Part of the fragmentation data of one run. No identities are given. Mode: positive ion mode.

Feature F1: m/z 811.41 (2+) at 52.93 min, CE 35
308.14 : 2
538.10 : 2
666.16 : 15
667.06 : 3
671.19 : 2
679.79 : 17
680.46 : 45
681.44 : 2
722.64 : 14
723.42 : 6
728.02 : 5
736.67 : 100
737.37 : 33
788.46 : 25
793.26 : 5
794.01 : 7
801.82 : 2
994.43 : 3
995.50 : 2
1065.48 : 5
1066.57 : 6
1164.55 : 13
1165.53 : 18
1166.53 : 5
1221.56 : 5
1222.52 : 7
1223.60 : 2

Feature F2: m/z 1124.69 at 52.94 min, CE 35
864.42 : 3
995.63 : 5
1038.61 : 3
1062.76 : 2
1066.51 : 100
1096.73 : 4
1106.70 : 28

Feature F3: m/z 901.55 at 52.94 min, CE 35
545.31 : 2
548.77 : 3
563.31 : 15
578.69 : 10
580.39 : 12
591.17 : 27
605.20 : 23
607.41 : 5
609.22 : 8
622.37 : 30
623.32 : 100
673.41 : 3
748.40 : 3
815.93 : 8
852.89 : 11
857.45 : 4
859.70 : 6
873.44 : 46
882.55 : 6
883.24 : 35
883.93 : 6

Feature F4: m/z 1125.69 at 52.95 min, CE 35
996.61 : 6
1039.68 : 3
1066.78 : 15
1067.63 : 100
1097.68 : 4
1107.60 : 28

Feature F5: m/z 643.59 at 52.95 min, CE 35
195.99 : 2
261.23 : 5
326.35 : 4
331.11 : 4
339.48 : 6
363.38 : 5
365.38 : 6
367.43 : 6
370.47 : 5
399.27 : 4
402.13 : 2
413.32 : 3
429.44 : 3
431.49 : 16
432.35 : 16
450.23 : 10
478.19 : 17
479.24 : 4
521.11 : 3
529.34 : 3
534.24 : 3
579.47 : 4
583.42 : 10
586.46 : 2
597.52 : 3
602.74 : 3
607.30 : 5
611.20 : 4
612.27 : 2
614.65 : 5
615.53 : 7
616.52 : 3
625.24 : 100
626.14 : 12
626.90 : 2
634.72 : 5

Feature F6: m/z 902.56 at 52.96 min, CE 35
289.46 : 5
519.35 : 8
534.36 : 5
543.11 : 12
559.97 : 17
564.39 : 27
573.32 : 30
580.37 : 17
581.04 : 14
592.41 : 58
597.35 : 3
605.00 : 38
606.24 : 100
622.46 : 21
623.36 : 26
624.46 : 63
657.13 : 4
744.73 : 3
844.21 : 7
853.79 : 9
856.43 : 33
858.65 : 11
860.77 : 4
874.61 : 51
884.08 : 98
885.18 : 11
900.39 : 12

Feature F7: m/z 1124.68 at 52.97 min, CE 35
864.58 : 2
995.55 : 7
1038.78 : 3
1066.54 : 100
1096.57 : 3
1106.59 : 25

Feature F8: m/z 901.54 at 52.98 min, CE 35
359.37 : 3
463.11 : 5
476.46 : 5
533.34 : 5
553.00 : 5
563.21 : 7
572.58 : 3
591.23 : 39
605.35 : 18
621.82 : 25
622.53 : 7
623.30 : 100
681.60 : 2
788.61 : 12
855.37 : 9
872.60 : 8
873.57 : 25
883.39 : 19

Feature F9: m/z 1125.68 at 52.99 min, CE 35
865.49 : 2
900.55 : 2
996.63 : 5
1039.70 : 4
1065.85 : 2
1066.85 : 18
1067.60 : 100
1097.46 : 4
1107.66 : 26

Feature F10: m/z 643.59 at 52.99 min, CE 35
195.39 : 5
266.24 : 9
281.57 : 4
321.36 : 5
337.33 : 5
339.35 : 5
355.37 : 3
379.17 : 3
381.09 : 9
398.39 : 3
413.07 : 8
430.03 : 7
431.33 : 39
432.28 : 20
439.52 : 3
440.78 : 3
461.15 : 3
478.16 : 16
479.21 : 8
485.31 : 4
503.34 : 4
515.67 : 4
532.45 : 2
533.62 : 4
551.45 : 5
580.35 : 4
583.15 : 11
584.47 : 7
597.29 : 5
599.56 : 4
611.08 : 22
612.34 : 4
615.39 : 3
616.20 : 8
625.28 : 100
626.02 : 8

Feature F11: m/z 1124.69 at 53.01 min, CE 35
864.48 : 2
995.59 : 7
1038.57 : 4
1066.54 : 100
1096.78 : 3
1106.59 : 24

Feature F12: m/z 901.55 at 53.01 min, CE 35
519.39 : 4
532.30 : 3
536.26 : 5
545.12 : 3
557.55 : 3
563.05 : 3
579.44 : 5
591.30 : 41
595.60 : 8
603.94 : 4
605.10 : 16
621.84 : 3
623.35 : 100
662.64 : 2
673.67 : 4
725.48 : 4
770.27 : 3
855.79 : 4
873.57 : 19
883.68 : 9

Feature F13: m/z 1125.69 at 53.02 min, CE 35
865.55 : 2
995.80 : 4
996.62 : 7
1039.69 : 4
1065.86 : 4
1066.84 : 34
1067.63 : 100
1097.63 : 5
1106.83 : 5
1107.64 : 29

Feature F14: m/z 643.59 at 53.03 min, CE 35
331.37 : 5
337.34 : 5
345.30 : 3
357.44 : 4
374.22 : 4
387.26 : 4
389.39 : 7
398.38 : 3
401.51 : 7
413.27 : 12
417.97 : 4
425.08 : 6
429.28 : 3
431.13 : 32
432.20 : 14
445.25 : 4
450.21 : 6
463.38 : 3
477.98 : 29
479.21 : 5
480.27 : 4
497.21 : 5
510.51 : 5
520.44 : 13
541.33 : 5
543.24 : 3
544.58 : 4
553.55 : 5
597.58 : 13
599.19 : 10
608.47 : 4
611.30 : 5
615.87 : 6
625.34 : 100
626.34 : 17
635.15 : 10

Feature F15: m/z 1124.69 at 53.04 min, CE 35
864.53 : 2
994.57 : 2
995.61 : 9
1038.65 : 4
1065.66 : 35
1066.61 : 100
1096.72 : 4
1105.77 : 7
1106.61 : 27

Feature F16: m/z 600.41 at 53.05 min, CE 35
183.31 : 10
207.24 : 15
209.33 : 10
221.15 : 51
222.22 : 22
223.30 : 11
234.36 : 7
248.33 : 8
251.11 : 12
273.20 : 9
275.27 : 9
287.28 : 9
299.15 : 13
300.41 : 9
314.98 : 11
360.30 : 7
366.39 : 12
377.39 : 10
378.24 : 10
387.27 : 11
388.34 : 11
390.46 : 9
391.24 : 17
392.35 : 28
419.26 : 12
420.34 : 26
431.35 : 16
432.33 : 19
441.46 : 7
507.30 : 10
508.36 : 46
541.50 : 9
544.28 : 23
564.36 : 7
581.68 : 26
582.35 : 100

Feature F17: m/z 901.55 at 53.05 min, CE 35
529.28 : 6
530.60 : 8
536.52 : 2
563.19 : 16
580.99 : 4
591.28 : 26
593.67 : 3
604.93 : 29
605.54 : 8
622.52 : 25
623.27 : 100
740.46 : 6
769.31 : 6
781.59 : 2
832.84 : 6
837.35 : 5
841.19 : 10
855.55 : 4
869.62 : 14
874.02 : 10
883.45 : 12
884.73 : 6

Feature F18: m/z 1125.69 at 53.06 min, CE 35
995.83 : 3
996.65 : 7
1039.61 : 3
1066.54 : 17
1067.62 : 100
1097.65 : 3
1107.59 : 27

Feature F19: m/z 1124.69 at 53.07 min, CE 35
864.46 : 2
995.61 : 8
1038.60 : 4
1062.65 : 2
1066.07 : 25
1066.69 : 100
1096.64 : 4
1106.62 : 32

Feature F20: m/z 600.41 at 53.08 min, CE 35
203.11 : 9
207.21 : 11
209.18 : 13
211.40 : 8
221.18 : 68
222.28 : 30
223.18 : 16
233.21 : 8
247.19 : 10
251.28 : 11
252.28 : 14
275.19 : 10
277.35 : 10
284.89 : 11
287.34 : 10
299.27 : 13
365.22 : 11
366.08 : 10
377.40 : 12
387.23 : 9
388.32 : 14
391.28 : 27
392.41 : 19
414.38 : 10
419.32 : 25
420.37 : 28
431.17 : 20
432.28 : 30
442.33 : 12
507.40 : 23
508.32 : 63
542.54 : 10
544.38 : 21
564.55 : 20
581.31 : 29
582.33 : 100

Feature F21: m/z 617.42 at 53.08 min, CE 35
189.02 : 3
203.41 : 4
207.33 : 3
221.14 : 14
221.77 : 3
223.31 : 7
225.16 : 5
233.35 : 4
237.45 : 2
263.11 : 2
277.09 : 6
286.20 : 9
287.39 : 2
299.33 : 7
309.21 : 4
310.75 : 2
313.56 : 4
341.55 : 4
359.51 : 4
365.23 : 3
379.58 : 4
391.46 : 5
404.89 : 2
413.47 : 3
419.45 : 3
431.23 : 10
479.28 : 5
519.46 : 3
524.70 : 12
525.46 : 25
537.48 : 3
558.33 : 3
559.22 : 3
581.51 : 5
584.02 : 2
599.30 : 100

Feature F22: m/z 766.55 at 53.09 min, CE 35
221.20 : 4
227.57 : 3
267.37 : 6
275.28 : 3
309.20 : 5
317.05 : 9
322.47 : 6
335.33 : 16
344.06 : 4
389.03 : 6
414.40 : 5
443.39 : 16
444.35 : 20
455.29 : 8
469.14 : 12
470.25 : 7
477.34 : 4
495.45 : 8
507.34 : 4
522.29 : 6
527.47 : 5
551.34 : 4
553.33 : 6
569.48 : 15
587.46 : 100
626.29 : 3
650.40 : 12
653.48 : 12
656.38 : 6
663.68 : 9
680.68 : 5
708.29 : 9
710.44 : 6
723.60 : 20
731.43 : 10
748.11 : 12

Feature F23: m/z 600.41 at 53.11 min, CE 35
195.28 : 12
197.29 : 11
207.23 : 13
209.23 : 14
221.16 : 63
222.17 : 32
223.22 : 10
224.20 : 10
233.23 : 12
247.23 : 11
248.18 : 10
263.28 : 9
275.22 : 9
287.41 : 11
299.21 : 18
300.18 : 10
313.22 : 11
365.34 : 15
366.18 : 13
377.22 : 12
378.27 : 10
387.15 : 10
388.27 : 15
391.31 : 21
392.25 : 30
419.22 : 27
420.39 : 27
431.27 : 15
432.37 : 13
507.29 : 23
508.40 : 55
542.42 : 10
543.37 : 19
544.39 : 18
581.36 : 44
582.33 : 100

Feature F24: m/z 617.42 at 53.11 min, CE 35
203.15 : 4
206.75 : 3
207.47 : 4
209.21 : 8
221.31 : 11
223.33 : 7
273.28 : 3
287.59 : 3
299.25 : 5
300.35 : 4
313.74 : 4
317.24 : 5
325.27 : 3
343.53 : 3
367.14 : 3
377.10 : 6
389.74 : 4
390.39 : 4
391.37 : 8
400.27 : 4
401.32 : 3
405.26 : 5
417.18 : 4
419.25 : 5
431.38 : 11
507.50 : 5
510.26 : 6
511.37 : 5
523.51 : 9
524.31 : 18
525.34 : 14
543.47 : 7
559.37 : 15
581.59 : 8
598.32 : 14
599.38 : 100

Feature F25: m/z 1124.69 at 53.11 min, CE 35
995.60 : 7
1038.56 : 4
1065.83 : 12
1066.59 : 100
1096.63 : 4
1106.05 : 2
1106.68 : 25

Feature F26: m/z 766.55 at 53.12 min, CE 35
289.27 : 3
291.33 : 2
309.42 : 4
331.06 : 12
335.27 : 9
337.58 : 3
359.32 : 3
403.71 : 4
405.13 : 3
412.36 : 2
416.49 : 4
443.60 : 4
445.26 : 8
487.48 : 5
514.32 : 5
517.63 : 5
525.36 : 4
550.21 : 10
553.25 : 2
554.37 : 4
569.53 : 4
587.44 : 100
627.31 : 2
633.90 : 2
644.25 : 3
656.78 : 4
663.81 : 3
706.64 : 2
707.57 : 3
723.22 : 3
729.24 : 6
731.34 : 9
750.42 : 2
763.31 : 2

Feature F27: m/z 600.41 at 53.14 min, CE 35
181.30 : 11
197.25 : 13
207.20 : 19
209.28 : 13
211.18 : 10
221.18 : 79
222.34 : 20
223.33 : 16
247.17 : 13
249.22 : 10
251.22 : 10
273.00 : 13
299.18 : 19
300.35 : 11
343.26 : 10
365.23 : 14
377.34 : 17
387.33 : 15
388.39 : 15
391.22 : 20
392.28 : 20
413.21 : 11
419.29 : 42
420.41 : 30
431.29 : 17
432.29 : 17
507.31 : 46
508.40 : 62
541.47 : 11
542.46 : 10
543.34 : 16
544.41 : 20
563.44 : 12
564.33 : 9
581.39 : 70
582.35 : 100

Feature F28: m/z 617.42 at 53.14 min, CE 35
199.13 : 4
203.10 : 5
207.45 : 5
221.19 : 21
222.14 : 4
223.20 : 5
225.19 : 4
248.26 : 3
251.25 : 7
267.24 : 5
286.42 : 11
287.48 : 15
299.21 : 8
313.18 : 6
324.31 : 4
366.96 : 4
375.29 : 3
377.42 : 7
379.48 : 5
383.38 : 4
391.29 : 21
393.30 : 4
405.24 : 5
417.19 : 4
431.32 : 14
435.34 : 5
436.36 : 3
506.06 : 8
507.34 : 6
523.39 : 11
524.35 : 38
525.44 : 30
558.31 : 5
581.36 : 7
598.35 : 37
599.32 : 100

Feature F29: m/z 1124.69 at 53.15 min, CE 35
995.68 : 6
1038.66 : 3
1066.52 : 100
1096.66 : 3
1106.60 : 24

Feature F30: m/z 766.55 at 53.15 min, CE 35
245.44 : 4
289.37 : 6
311.23 : 4
317.51 : 4
331.20 : 4
431.41 : 3
445.50 : 4
470.41 : 6
471.41 : 5
477.68 : 6
497.21 : 4
515.06 : 4
517.29 : 4
537.21 : 6
553.17 : 4
555.31 : 12
561.62 : 10
569.12 : 18
569.98 : 3
587.43 : 100
626.69 : 2
642.35 : 5
652.29 : 5
655.53 : 5
657.73 : 7
662.36 : 5
666.44 : 4
675.30 : 7
708.50 : 5
709.51 : 6
713.42 : 10
718.43 : 7
721.24 : 6
723.40 : 9
730.93 : 3
731.72 : 16

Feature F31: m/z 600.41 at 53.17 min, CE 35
195.22 : 12
203.22 : 11
207.26 : 15
209.24 : 12
221.09 : 71
222.21 : 23
223.23 : 12
233.28 : 10
247.30 : 17
251.19 : 11
261.20 : 9
285.20 : 10
287.24 : 11
299.24 : 16
311.23 : 9
359.24 : 10
365.23 : 15
375.19 : 13
377.30 : 19
387.37 : 11
391.27 : 21
392.25 : 20
413.33 : 9
419.27 : 41
420.27 : 19
431.20 : 23
432.31 : 15
507.34 : 41
508.31 : 63
541.54 : 11
543.36 : 17
544.41 : 24
563.27 : 11
564.36 : 9
581.36 : 77
582.40 : 100

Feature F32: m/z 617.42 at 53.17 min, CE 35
203.29 : 6
207.33 : 6
221.27 : 17
222.43 : 5
233.12 : 6
285.25 : 4
286.22 : 19
287.33 : 10
299.24 : 9
311.56 : 5
312.33 : 4
313.45 : 4
333.35 : 5
343.46 : 4
347.24 : 4
365.33 : 8
377.28 : 10
378.62 : 4
390.23 : 4
391.23 : 12
425.32 : 5
430.23 : 5
431.43 : 17
467.34 : 5
523.22 : 7
524.31 : 34
525.44 : 26
537.38 : 5
541.41 : 4
543.40 : 5
558.70 : 10
559.42 : 9
561.44 : 4
581.46 : 14
598.51 : 50
599.37 : 100

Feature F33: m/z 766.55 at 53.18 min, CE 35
261.09 : 5
307.63 : 4
309.49 : 12
317.01 : 10
327.22 : 3
333.31 : 6
343.24 : 3
353.23 : 4
359.35 : 7
407.43 : 12
445.66 : 2
451.47 : 3
482.18 : 8
487.03 : 5
490.96 : 4
515.44 : 2
517.31 : 8
531.37 : 7
541.44 : 3
553.20 : 2
555.21 : 3
569.51 : 43
587.50 : 100
602.60 : 3
608.12 : 2
612.36 : 3
648.24 : 5
664.19 : 5
705.50 : 5
706.60 : 3
722.91 : 9
731.38 : 6
732.78 : 3
739.47 : 8
743.45 : 10
749.17 : 6

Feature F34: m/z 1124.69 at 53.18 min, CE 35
864.57 : 2
995.48 : 10
1038.57 : 4
1062.72 : 3
1065.80 : 13
1066.59 : 100
1096.63 : 4
1106.63 : 30

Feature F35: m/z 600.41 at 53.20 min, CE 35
181.18 : 14
207.05 : 21
209.19 : 12
210.24 : 10
221.22 : 62
222.26 : 39
223.16 : 19
224.39 : 9
252.41 : 10
261.27 : 9
275.37 : 14
290.40 : 11
299.23 : 10
300.36 : 16
313.23 : 10
365.26 : 17
377.44 : 11
387.31 : 9
388.28 : 14
391.30 : 14
392.35 : 22
401.27 : 9
414.37 : 11
419.28 : 23
420.35 : 13
431.32 : 14
432.29 : 23
442.15 : 10
494.30 : 11
507.23 : 48
508.38 : 90
543.52 : 12
544.38 : 16
564.47 : 26
581.33 : 34
582.31 : 100

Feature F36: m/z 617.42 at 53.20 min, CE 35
181.28 : 4
189.41 : 5
207.23 : 6
213.35 : 4
221.25 : 20
222.32 : 6
223.34 : 6
237.01 : 5
247.14 : 4
266.81 : 6
286.23 : 14
287.10 : 13
289.22 : 6
298.89 : 5
299.58 : 5
312.28 : 4
325.45 : 4
329.31 : 7
361.39 : 4
377.31 : 6
378.44 : 4
383.27 : 7
391.25 : 10
393.28 : 4
405.12 : 4
408.17 : 5
431.39 : 16
523.50 : 17
524.35 : 27
525.30 : 40
558.43 : 5
559.37 : 5
580.21 : 8
581.36 : 15
598.52 : 55
599.36 : 100

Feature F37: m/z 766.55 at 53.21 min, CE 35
288.86 : 4
319.28 : 4
331.16 : 2
333.46 : 4
334.99 : 4
385.21 : 4
394.77 : 4
445.64 : 5
471.21 : 4
486.39 : 3
493.28 : 5
496.59 : 10
497.40 : 2
513.47 : 3
515.36 : 3
517.40 : 4
533.50 : 4
568.96 : 12
569.56 : 41
573.56 : 5
587.29 : 100
598.20 : 8
603.66 : 3
627.54 : 4
651.22 : 3
659.40 : 3
669.16 : 2
680.27 : 9
707.09 : 6
722.44 : 3
738.19 : 4
748.01 : 4
749.40 : 16
750.18 : 3
755.63 : 5
766.22 : 11

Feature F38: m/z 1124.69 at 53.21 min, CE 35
864.47 : 3
994.52 : 2
995.59 : 7
1038.65 : 4
1065.70 : 28
1066.60 : 100
1096.62 : 4
1105.78 : 5
1106.68 : 24

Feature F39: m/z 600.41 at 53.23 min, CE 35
197.21 : 10
203.23 : 14
207.20 : 15
208.96 : 20
210.22 : 10
221.16 : 66
222.23 : 20
223.19 : 12
233.17 : 9
235.30 : 13
247.10 : 16
273.31 : 10
275.19 : 11
299.27 : 15
300.30 : 11
313.31 : 9
365.30 : 14
366.24 : 10
375.29 : 9
377.36 : 15
387.35 : 10
391.08 : 23
392.25 : 15
419.32 : 28
420.38 : 19
431.35 : 11
432.32 : 10
507.34 : 57
508.30 : 88
542.42 : 13
543.34 : 17
544.23 : 18
563.39 : 11
564.40 : 14
581.34 : 69
582.31 : 100

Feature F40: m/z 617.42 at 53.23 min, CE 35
195.36 : 5
207.20 : 5
208.21 : 5
219.22 : 4
221.23 : 30
222.29 : 5
223.18 : 6
233.24 : 4
237.20 : 5
248.78 : 6
259.07 : 5
273.33 : 6
275.19 : 4
286.21 : 10
287.37 : 10
299.15 : 8
300.17 : 6
365.48 : 6
377.28 : 7
378.31 : 5
379.38 : 5
391.21 : 12
402.68 : 6
409.49 : 4
413.38 : 6
417.20 : 5
419.27 : 9
431.36 : 9
523.25 : 11
524.33 : 45
525.26 : 31
559.29 : 6
580.64 : 9
581.44 : 14
598.54 : 44
599.44 : 100

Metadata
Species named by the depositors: Spinacia oleracea
Instrument: LTQ-FT (Thermo Fisher Scientific)
Run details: tissue: leaf; cultivar: Nihon; organism: Spinacia oleracea
Data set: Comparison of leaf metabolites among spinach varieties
